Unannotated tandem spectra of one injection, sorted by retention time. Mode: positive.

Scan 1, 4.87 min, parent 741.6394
{"mzs": [268.236,268.263,269.266,371.327],
 "intensities": [45,999,193,120]}

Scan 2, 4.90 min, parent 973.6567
{"mzs": [268.236,268.263,269.267,371.327],
 "intensities": [42,999,186,119]}

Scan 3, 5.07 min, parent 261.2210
{"mzs": [81.070,93.070,95.086,107.086,109.101,119.086,121.101,133.101,135.117,147.117,159.117,161.132,173.132,187.148,201.164,203.179,243.211,261.225],
 "intensities": [268,500,423,371,506,296,375,531,312,475,306,301,264,327,271,999,808,505]}

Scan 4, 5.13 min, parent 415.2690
{"mzs": [81.071,83.086,93.070,95.086,97.065,97.102,99.045,107.086,109.101,111.081,119.086,121.101,125.096,133.101,160.097,189.112,227.127,415.267],
 "intensities": [50,35,51,53,29,79,27,52,50,25,102,39,99,33,25,55,40,999]}

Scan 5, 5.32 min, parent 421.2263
{"mzs": [146.982,221.055,321.143,341.266,342.269,421.232],
 "intensities": [129,42,105,999,244,323]}

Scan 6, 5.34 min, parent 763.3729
{"mzs": [89.060,133.086,146.982,221.055,321.143,341.266,365.136,421.232,422.235],
 "intensities": [106,63,188,70,194,179,111,999,216]}

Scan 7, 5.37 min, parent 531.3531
{"mzs": [83.086,85.102,89.060,97.102,107.086,125.096,127.112,133.086,189.112,201.148,227.128,245.138,343.248,369.227,371.243,387.237,513.341,531.349],
 "intensities": [187,180,999,615,240,852,316,516,742,247,614,340,308,273,367,268,227,821]}

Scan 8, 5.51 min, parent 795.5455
{"mzs": [81.071,89.061,93.071,95.051,95.087,107.087,109.103,119.086,121.103,123.081,125.096,133.086,133.103,149.096,151.112,184.073,283.263,795.544],
 "intensities": [8,20,7,5,11,10,9,5,6,5,7,11,6,5,6,12,10,999]}

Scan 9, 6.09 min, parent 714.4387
{"mzs": [89.060,589.428,590.432,591.434,633.455,634.458],
 "intensities": [61,999,384,51,166,158]}

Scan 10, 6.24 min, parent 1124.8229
{"mzs": [85.103,87.046,89.061,97.103,117.093,131.072,133.086,177.115],
 "intensities": [159,191,999,59,126,57,568,159]}

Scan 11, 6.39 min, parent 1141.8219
{"mzs": [89.061,91.020,97.073,115.113,117.092,173.155,174.159,355.173,454.752,510.262,750.537,1141.814],
 "intensities": [18,15,15,18,37,29,24,19,18,21,21,999]}

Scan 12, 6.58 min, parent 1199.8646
{"mzs": [87.046,115.113,117.091,120.149,174.159,403.445,825.497,1199.856],
 "intensities": [40,51,39,33,39,41,45,999]}

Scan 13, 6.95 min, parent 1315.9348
{"mzs": [130.864,191.376,202.613,308.797,1315.942],
 "intensities": [44,49,39,49,999]}

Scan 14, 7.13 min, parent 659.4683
{"mzs": [83.087,87.045,89.061,106.876,115.077,117.092,133.088,173.154,175.135,284.951,419.263,459.132,469.100,470.746,491.282,659.465],
 "intensities": [12,23,22,11,23,49,14,11,15,12,59,12,12,12,17,999]}

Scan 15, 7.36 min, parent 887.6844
{"mzs": [115.077,117.092,133.087,160.026,175.134,223.933,252.022,635.842,887.681],
 "intensities": [30,32,28,23,31,25,23,28,999]}

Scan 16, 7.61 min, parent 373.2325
{"mzs": [90.977,110.031,327.193,327.227,328.230,373.237],
 "intensities": [821,41,65,999,333,283]}

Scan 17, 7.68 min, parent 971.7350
{"mzs": [81.071,83.087,95.087,97.102,137.134,514.710,601.533,621.496,623.512,624.516,903.742,904.746,905.762],
 "intensities": [129,45,128,41,48,41,62,60,145,63,999,746,158]}

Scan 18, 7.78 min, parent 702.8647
{"mzs": [90.977,158.964,226.951,294.938,362.926,430.913],
 "intensities": [417,460,999,72,188,60]}

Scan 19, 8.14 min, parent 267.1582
{"mzs": [95.087,99.046,107.087,119.087,125.060,167.108,173.098,191.108,209.120,216.891,220.909,231.142,234.901,243.893,244.886,245.890,249.151,267.156],
 "intensities": [68,139,65,56,59,51,57,54,186,575,144,53,330,127,999,129,150,832]}

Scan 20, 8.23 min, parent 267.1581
{"mzs": [99.045,109.066,123.081,125.061,167.108,188.898,191.109,209.120,216.891,220.909,231.140,234.902,243.892,244.886,245.050,245.888,249.152,267.157],
 "intensities": [62,68,51,44,65,52,60,141,487,117,103,292,46,999,59,91,178,778]}

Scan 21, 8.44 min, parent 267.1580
{"mzs": [95.050,95.087,99.045,107.087,188.898,189.130,197.014,209.118,216.891,220.908,226.878,231.140,234.902,243.893,244.886,245.888,249.152,267.157],
 "intensities": [53,63,234,74,65,72,62,98,559,71,54,68,341,55,999,79,189,943]}

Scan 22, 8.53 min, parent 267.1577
{"mzs": [95.087,99.046,107.087,123.082,125.061,149.097,167.108,197.015,209.119,216.891,226.877,231.139,234.903,244.886,245.049,245.891,249.151,267.157],
 "intensities": [57,142,75,58,66,68,60,60,75,359,55,57,256,999,62,170,133,941]}

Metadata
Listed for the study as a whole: Homo sapiens, environmental samples
Instrument: Orbitrap (Q-Exactive)
Study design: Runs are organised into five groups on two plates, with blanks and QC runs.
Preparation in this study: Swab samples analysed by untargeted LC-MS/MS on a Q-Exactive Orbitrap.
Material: swab
